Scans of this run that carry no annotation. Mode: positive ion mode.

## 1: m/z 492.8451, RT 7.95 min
311.2964	100
133.0871	43
89.0596	27
312.3007	23
484.3242	9
177.1097	9
297.2756	8
313.3032	7
171.1399	6
178.1143	6

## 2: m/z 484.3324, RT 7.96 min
311.2945	100
312.3013	22
481.3469	13
89.0591	12
267.2641	9
481.2658	8
144.0768	7
484.3366	6
133.0849	5
166.0907	5

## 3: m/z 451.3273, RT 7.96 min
311.2954	100
133.0867	29
312.2934	28
177.1093	18
171.1389	17
89.0606	17
113.1320	11
265.1639	10
98.9824	9
228.2042	6

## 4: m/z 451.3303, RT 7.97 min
311.2952	100
133.0871	34
89.0619	27
177.1149	19
267.2652	15
221.1365	12
448.3005	9
313.3004	9
102.0635	9
267.1762	8

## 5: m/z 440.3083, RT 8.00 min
311.2975	100
312.2951	47
87.0480	25
386.2850	25
438.7510	19
282.7708	17
308.1436	16
89.0617	14
241.1052	14
249.2549	13

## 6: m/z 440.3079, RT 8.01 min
311.2979	100
195.9122	82
438.2997	73
83.0873	69
123.0792	67
184.1364	64
165.1638	60
181.1985	60
133.0864	56
383.7046	56

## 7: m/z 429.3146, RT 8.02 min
311.2954	100
177.1097	16
312.2928	14
283.1791	11
83.0900	8
89.0623	7
157.0128	6
283.2576	6
97.1016	5
119.0636	5

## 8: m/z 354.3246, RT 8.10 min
331.3024	100
354.3195	45
313.2906	16
131.0906	13
77.0062	13
349.3149	11
295.2803	9
121.0704	8
129.0775	8
170.1690	7

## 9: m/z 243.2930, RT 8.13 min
85.1009	100
216.1281	23

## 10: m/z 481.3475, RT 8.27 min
481.3492	100
311.2935	44
478.3161	9
310.2299	9
142.1268	9
479.3197	8
171.1299	8
409.0360	8
240.1377	7
401.1021	7

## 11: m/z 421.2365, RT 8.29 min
421.2323	100
321.1390	17
179.0933	10
127.1441	9
89.0655	9
146.9833	8
307.9260	8
305.0594	7
145.0831	7
419.3235	5

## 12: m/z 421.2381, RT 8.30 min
421.2326	100
146.9827	20
321.1402	14
419.2888	14
294.0637	10
377.3240	10
179.0886	8
310.1760	8
195.1189	7
227.2049	7

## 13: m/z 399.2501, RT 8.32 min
299.1620	100
399.2542	99
199.0730	78
101.0948	40
166.1728	12
200.0749	12
397.7443	12
300.1706	12
143.0113	9
107.0880	9

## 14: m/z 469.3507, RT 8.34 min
469.3526	100
89.0577	15
198.9662	12
87.0486	11
240.8898	10
164.9085	9
228.2322	8
286.9958	8
137.1349	8
235.2481	8

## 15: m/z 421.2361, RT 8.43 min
421.2321	100
321.1417	25
146.9806	17
419.3370	12
239.2140	9
237.1643	9
222.0570	8
321.3253	7
403.3540	7
195.1228	6

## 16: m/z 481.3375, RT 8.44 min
89.0590	100
123.1171	71
175.1361	62
118.0889	60
478.3445	60
479.2178	52
87.0446	48
319.2336	48
423.3443	48
200.8706	46

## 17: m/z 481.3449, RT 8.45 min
481.3503	100
87.0482	17
350.8957	11
259.2316	10
286.8250	10
447.3959	9
133.0890	9
223.0572	9
437.3447	9
95.0844	8

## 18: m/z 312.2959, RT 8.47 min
168.0994	100
270.2826	75
167.0322	70
221.1841	61
275.1957	59
165.0918	52
99.0845	45
139.1091	43
268.1075	43
207.9197	41

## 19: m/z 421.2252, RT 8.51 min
419.3300	100
239.1417	76
221.0571	73
101.0697	64
223.1268	53
321.1306	44
351.3148	42
377.2121	42
277.1203	36
120.0817	35

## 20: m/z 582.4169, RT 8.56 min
558.0140	100
311.3042	79
115.1088	71
580.4366	71
465.3856	69
95.0860	55
579.3809	44
195.8046	43
525.4044	43
227.2120	41

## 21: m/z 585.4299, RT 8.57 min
585.4334	100
582.9102	46
582.3871	44
583.3994	36
558.0137	29
227.2045	23
125.1298	11
345.3531	10
476.2621	10
228.2063	9

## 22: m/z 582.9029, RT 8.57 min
558.0172	100
227.1973	52
311.2987	33
475.9898	23
580.4108	23
312.2945	19
411.9945	18
81.0315	17
231.2066	16
255.2360	16

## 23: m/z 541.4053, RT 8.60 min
541.4061	100
283.2575	15
222.1381	11
282.2779	11
89.0599	10
539.3923	10
283.2869	10
256.2695	9
199.1294	8
327.2556	7

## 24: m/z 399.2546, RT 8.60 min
299.1625	100
399.2517	76
199.0750	75
101.0977	39
83.0861	12
300.1640	10
98.9838	7
243.0943	7
244.1059	5
355.2256	5

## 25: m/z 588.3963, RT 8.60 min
227.2020	100
586.0436	65
585.4306	50
558.0063	29
228.2045	28
586.4449	22
117.0928	19
199.1697	18
585.9131	18
586.0030	16

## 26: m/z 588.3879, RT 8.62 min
227.2027	100
586.0484	60
588.3829	58
117.0904	51
558.0165	42
115.1132	29
175.1317	25
199.1735	14
311.3013	14
121.1028	13

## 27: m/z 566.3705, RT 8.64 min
566.3765	100
227.2041	90
282.2816	36
310.3195	31
563.3391	14
117.0921	14
312.3202	14
563.3803	14
199.1707	13
311.3126	12

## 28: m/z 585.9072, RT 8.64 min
227.1976	100
558.0220	46
585.9062	29
86.0611	20
173.1539	18
175.1351	13
346.3527	12
115.1101	12
204.9722	11
228.2027	11

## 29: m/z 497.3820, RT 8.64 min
497.3837	100
87.0435	11
203.1291	9
302.8258	8
98.9844	7
184.0754	6
160.0725	5
283.1656	5
319.2094	5
171.0109	5

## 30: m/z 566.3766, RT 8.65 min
566.3729	100
227.2020	87
282.2811	33
310.3059	24
228.2077	23
117.0903	19
563.3794	15
311.3118	11
327.3320	11
177.1149	9

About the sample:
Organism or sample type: Homo sapiens
Instrument: maXis impact HD
Study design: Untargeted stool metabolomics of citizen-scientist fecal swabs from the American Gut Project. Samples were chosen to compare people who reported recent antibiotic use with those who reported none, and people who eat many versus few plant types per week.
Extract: 90% ethanol-water
Material: stool (fecal swab)
Method: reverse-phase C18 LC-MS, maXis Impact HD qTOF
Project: American Gut Phase 1 - Metabolomics
